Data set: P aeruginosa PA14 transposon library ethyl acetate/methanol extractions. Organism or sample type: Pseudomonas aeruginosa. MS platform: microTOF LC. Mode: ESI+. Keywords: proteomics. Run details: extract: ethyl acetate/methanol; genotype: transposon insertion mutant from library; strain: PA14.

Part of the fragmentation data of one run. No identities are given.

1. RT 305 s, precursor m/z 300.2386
132.043 4
144.038 3
153.024 3
158.064 3
158.136 3
159.067 49
160.075 10
161.075 3
162.048 2
168.082 7
172.076 35
173.086 3
175.087 2
184.077 20
185.085 29
186.091 11
187.085 3
199.094 3
201.069 2
209.238 3
228.112 2
242.155 4
243.122 3
245.103 2
284.157 3
298.218 100

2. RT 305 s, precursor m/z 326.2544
72.003 5
124.999 6
130.066 5
146.026 12
158.064 6
159.068 41
160.074 6
171.012 4
172.075 41
173.075 19
178.038 6
180.056 6
183.075 6
184.082 11
185.081 6
186.093 5
188.098 5
190.041 13
191.034 7
192.035 6
198.094 36
199.094 39
200.112 10
201.114 6
222.014 6
225.121 4
254.157 5
257.194 4
267.195 4
310.204 5
324.235 40
326.250 100

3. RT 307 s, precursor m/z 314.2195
98.974 3
119.071 3
120.047 3
134.058 2
146.063 12
147.070 6
154.059 3
156.075 3
157.016 2
159.068 21
160.045 4
162.062 4
167.002 3
172.085 5
174.054 13
175.065 33
176.070 9
186.058 8
187.056 5
188.071 33
189.076 8
196.075 3
199.075 3
200.105 2
202.083 3
209.083 4
214.108 3
227.106 3
243.132 3
244.132 3
245.101 5
249.107 3
263.114 5
268.172 3
312.210 11
314.217 100

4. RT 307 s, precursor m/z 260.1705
102.970 10
126.092 11
146.060 35
147.069 39
162.088 14
175.064 100
176.067 32
188.073 50
189.060 14
204.108 11

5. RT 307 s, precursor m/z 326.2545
81.072 6
86.094 6
120.040 7
130.074 6
144.050 5
146.033 9
147.031 7
156.083 8
158.065 6
159.071 53
161.076 7
163.064 8
171.996 3
172.077 66
173.077 9
174.085 5
184.074 29
185.090 18
186.091 12
190.034 10
192.053 6
196.079 7
198.097 25
199.105 8
201.983 5
210.089 5
213.102 6
214.098 6
240.931 6
243.092 8
256.173 7
296.221 5
297.055 9
317.897 7
323.347 4
324.237 100

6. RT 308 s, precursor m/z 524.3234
85.033 13
87.049 10
153.127 13
169.060 11
171.138 45
187.060 12
195.023 14
201.006 24
211.132 39
212.126 10
219.958 18
221.110 12
222.100 10
225.035 17
263.131 11
281.125 13
287.120 12
289.111 15
301.134 14
327.307 14
335.103 14
357.196 34
381.262 100
382.266 13
399.250 10
405.220 11
415.224 7
433.250 11
433.913 13

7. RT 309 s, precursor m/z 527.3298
125.063 7
155.129 9
167.002 6
169.046 20
177.016 7
198.088 8
203.026 8
203.098 9
209.092 12
211.132 88
212.131 18
221.113 8
245.103 7
263.110 7
271.116 8
281.125 7
287.131 7
290.152 13
329.120 6
339.116 6
341.138 6
357.188 62
358.196 18
373.152 6
378.189 6
381.262 100
382.256 27
383.250 12
388.145 6
389.754 6
392.174 6
422.281 7
423.277 10
435.214 8
446.510 7
468.224 7

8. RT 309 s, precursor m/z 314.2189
75.047 8
112.988 7
118.064 6
119.057 6
143.075 6
146.059 34
147.075 7
159.070 44
160.079 6
162.055 26
167.076 7
172.081 45
174.051 34
175.064 100
176.068 14
179.023 6
183.071 8
186.083 10
188.070 77
189.072 20
190.079 8
193.041 7
198.097 15
202.088 11
212.075 14
214.084 13
221.103 9
226.138 7
235.050 6
245.109 16
263.122 11
269.806 8
278.927 8
299.223 8
305.128 7
312.202 27

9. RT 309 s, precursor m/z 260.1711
146.059 16
147.067 8
148.074 8
173.086 4
174.057 5
175.064 100
176.067 10
177.066 6
186.053 5
188.070 7
189.078 4
190.079 5

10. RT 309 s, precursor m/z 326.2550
95.088 3
120.046 3
130.073 3
146.028 3
147.052 3
159.068 46
160.077 18
162.056 5
172.075 90
173.081 25
174.084 8
182.097 10
183.064 9
184.079 19
185.080 9
186.090 15
190.033 5
196.079 3
197.076 3
198.090 30
199.097 21
200.098 3
210.092 5
211.100 4
212.111 6
219.174 4
224.108 6
225.106 4
228.144 3
239.162 4
242.155 5
245.103 4
252.138 3
270.193 4
296.198 4
324.233 100

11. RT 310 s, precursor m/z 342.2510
71.060 16
130.044 19
158.064 14
159.070 100
162.059 22
163.063 19
172.080 49
173.091 20
175.101 11
184.072 24
185.086 14
186.092 38
188.081 20
198.095 17
200.114 40
201.074 15
202.082 27
203.035 33
213.111 25
214.120 17
225.121 21
226.126 21
227.124 20
228.067 18
238.119 21
240.139 14
241.108 17
242.149 19
244.140 30
254.151 20
263.074 16
268.175 17
324.229 26
325.246 18
340.248 17

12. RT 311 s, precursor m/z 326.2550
94.065 3
145.055 3
156.085 3
158.077 3
159.069 48
160.073 22
161.085 3
162.080 3
168.082 3
170.055 6
172.075 100
173.082 27
174.082 6
175.062 4
176.030 3
183.074 14
184.077 35
185.077 13
186.092 12
187.082 3
190.035 5
191.038 4
196.083 3
198.092 41
199.096 8
200.107 3
210.088 4
212.107 3
214.120 7
224.108 6
225.111 3
228.137 4
242.148 3
243.161 4
305.696 3
324.233 76

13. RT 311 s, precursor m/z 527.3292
153.126 5
167.001 7
169.051 12
175.062 4
185.016 6
187.058 16
193.114 7
201.005 5
211.130 65
221.103 5
222.109 5
245.043 7
253.131 5
263.102 10
267.027 5
280.206 5
287.180 4
305.128 4
311.113 5
313.129 8
317.123 4
329.126 4
330.149 4
333.151 5
339.151 4
357.190 72
358.189 16
373.147 7
381.262 100
382.269 29
397.226 4
411.214 7
415.249 4
462.242 4
482.271 4
509.312 4

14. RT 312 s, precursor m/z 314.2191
124.984 9
129.072 8
130.066 8
143.060 8
146.062 40
147.067 22
158.056 10
159.068 57
160.072 33
162.049 12
172.081 17
174.061 30
175.064 100
176.079 14
185.083 11
186.063 16
188.071 66
189.078 29
202.089 13
203.092 10
209.089 10
210.097 12
212.070 9
215.097 9
221.102 8
227.093 12
228.138 9
237.067 9
239.053 14
245.110 24
263.116 50
269.094 10
275.079 10
281.124 13
298.212 10
312.201 29

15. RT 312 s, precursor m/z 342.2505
81.071 23
108.090 20
130.066 14
159.067 100
160.079 15
172.076 17
176.075 15
181.058 13
184.077 28
188.075 18
196.078 13
198.097 28
199.086 23
200.111 22
226.135 13
230.118 19
247.043 13
294.182 20
324.242 32
325.239 15
340.245 19

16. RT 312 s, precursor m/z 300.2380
130.066 4
144.060 3
146.064 4
157.080 3
158.208 4
159.067 39
160.072 23
171.796 3
172.077 23
173.075 5
174.085 4
175.062 9
183.070 3
184.075 19
185.083 22
186.058 8
187.094 4
198.106 3
201.095 5
214.126 6
216.099 3
239.093 3
280.163 4
298.215 46
300.235 100

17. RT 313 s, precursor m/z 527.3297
84.042 4
85.027 5
112.988 5
169.048 7
183.088 4
185.016 4
187.053 8
193.123 4
203.098 6
205.090 5
211.130 73
212.135 7
227.095 6
245.100 15
263.043 5
263.119 6
265.115 4
281.126 6
287.111 8
293.189 4
305.124 5
313.107 4
317.119 4
326.097 4
349.160 6
357.189 93
358.198 17
361.227 4
370.125 6
373.135 4
381.260 100
382.271 21
411.199 4
415.246 11
416.263 5
440.215 4

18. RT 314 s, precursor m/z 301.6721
145.041 28
146.060 21
159.072 100
160.074 19
172.073 59
175.070 19
176.067 24
183.045 33
184.081 37
185.085 23
186.089 38
188.073 31
219.051 27
220.081 24
228.134 30
243.072 19
244.126 29
245.093 36
249.041 35
266.018 19
299.232 36

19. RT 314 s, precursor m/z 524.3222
85.034 14
135.117 12
147.067 8
153.128 12
158.998 9
171.137 11
185.007 7
189.017 8
201.005 9
203.016 7
203.087 12
211.127 67
221.103 9
231.041 7
238.158 9
239.103 7
245.033 9
245.110 11
247.103 8
263.036 8
263.120 17
264.036 7
271.116 7
287.109 7
289.132 9
300.116 8
306.134 13
311.114 8
323.134 8
352.162 9
357.192 65
358.193 10
381.264 100
391.155 8
397.277 7
415.224 10

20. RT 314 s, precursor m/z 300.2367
159.070 38
160.076 29
168.083 9
172.078 46
173.082 10
175.062 23
184.075 40
185.083 25
186.089 12
189.081 8
198.088 10
209.085 19
222.850 11
227.057 13
245.033 13
249.071 13
263.105 14
297.934 10
298.220 100

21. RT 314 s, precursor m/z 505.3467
69.070 4
81.071 2
83.088 4
93.068 3
95.087 2
111.092 3
135.121 18
136.122 3
153.128 100
154.130 10
171.138 47
172.142 5
189.154 2

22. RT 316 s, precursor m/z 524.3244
85.029 12
110.107 7
114.968 8
120.025 8
153.127 23
169.049 8
171.144 12
172.139 9
177.005 17
191.022 23
203.027 14
203.093 8
211.130 100
221.116 10
227.090 11
245.038 17
245.109 14
263.041 20
263.113 13
281.125 9
282.130 8
287.116 18
305.126 23
311.125 11
317.122 17
329.128 14
357.188 79
373.145 7
373.229 8
381.266 97
382.265 10
409.173 12
411.217 9
415.239 12
433.242 9
434.241 9

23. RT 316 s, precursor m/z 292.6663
111.019 10
120.050 8
134.997 6
143.007 6
167.043 6
168.074 10
175.055 6
178.035 6
185.068 8
191.056 7
203.071 5
204.017 9
209.103 9
211.959 8
215.088 18
217.093 9
219.179 12
220.185 7
221.098 7
222.128 10
227.099 16
228.095 6
231.051 7
241.069 9
245.106 100
247.143 6
263.123 30
290.228 7

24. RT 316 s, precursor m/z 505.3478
93.068 2
107.087 3
109.102 4
111.116 4
115.077 4
135.118 25
136.121 4
153.129 100
154.130 10
171.139 46
172.138 5

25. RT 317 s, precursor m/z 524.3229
111.052 4
111.119 5
129.050 5
135.120 6
136.117 4
140.983 5
153.128 10
154.138 6
155.009 4
158.995 4
159.993 4
169.050 7
171.139 13
177.007 6
183.105 5
187.062 5
195.014 5
201.008 5
209.085 4
211.130 61
217.008 5
221.027 5
245.108 8
263.115 7
290.151 6
305.139 7
313.140 5
331.141 6
357.188 100
358.192 7
381.262 58
391.152 5
409.172 14
415.230 8
416.224 5
433.243 5

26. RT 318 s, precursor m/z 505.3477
83.082 3
93.071 4
97.066 4
107.087 5
109.102 4
111.116 7
125.134 3
135.118 26
136.124 3
153.128 100
154.131 9
171.139 50
172.146 4

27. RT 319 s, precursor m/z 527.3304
85.032 5
98.973 6
116.987 5
169.045 8
171.137 4
182.996 5
187.051 14
201.005 5
203.025 4
211.130 80
212.138 12
221.102 4
227.091 5
229.145 4
245.023 5
245.120 8
263.036 9
263.115 8
269.125 5
282.118 5
287.113 4
288.163 5
306.141 4
317.130 6
319.147 4
331.145 5
339.127 4
357.187 100
358.192 14
381.260 79
382.261 30
383.259 8
385.261 4
409.175 5
456.027 5
467.298 5

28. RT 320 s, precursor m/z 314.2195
85.029 17
117.055 21
129.057 17
138.042 14
139.010 18
146.059 62
147.066 45
153.126 14
155.033 14
159.067 15
160.081 15
168.082 19
174.048 21
175.067 100
185.085 25
186.052 39
188.075 31
189.078 25
198.092 14
199.066 32
200.075 30
207.013 21
207.077 23
209.077 21
213.045 19
221.070 19
227.097 33
245.097 29
246.031 19
246.114 14
249.100 17
249.936 16
263.113 34
277.088 17
296.197 14
312.207 15

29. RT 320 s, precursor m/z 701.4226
123.082 8
129.057 11
147.067 8
163.063 9
169.042 16
171.137 11
187.050 16
211.128 14
213.116 8
227.114 10
230.101 10
263.052 10
264.046 8
287.119 8
304.293 9
315.109 72
316.103 9
320.144 9
333.122 12
357.187 21
395.398 10
407.277 22
409.166 9
409.291 100
410.294 17
468.305 8
485.242 11
503.242 25
528.323 11
538.184 8
555.353 17
556.356 8
557.414 11
560.427 13
677.386 9
699.398 23

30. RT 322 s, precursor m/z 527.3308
113.063 10
127.038 15
128.031 8
130.066 7
137.130 6
153.127 8
168.157 5
169.046 12
170.987 9
187.055 7
193.131 5
201.991 5
211.130 85
229.136 6
245.143 7
267.111 9
281.135 8
288.125 8
313.141 7
317.135 6
326.039 6
327.099 7
357.188 80
358.190 17
366.321 6
374.219 5
381.263 100
382.261 17
383.474 8
415.236 7
423.254 5
433.261 7
438.985 7
464.218 7
524.604 5
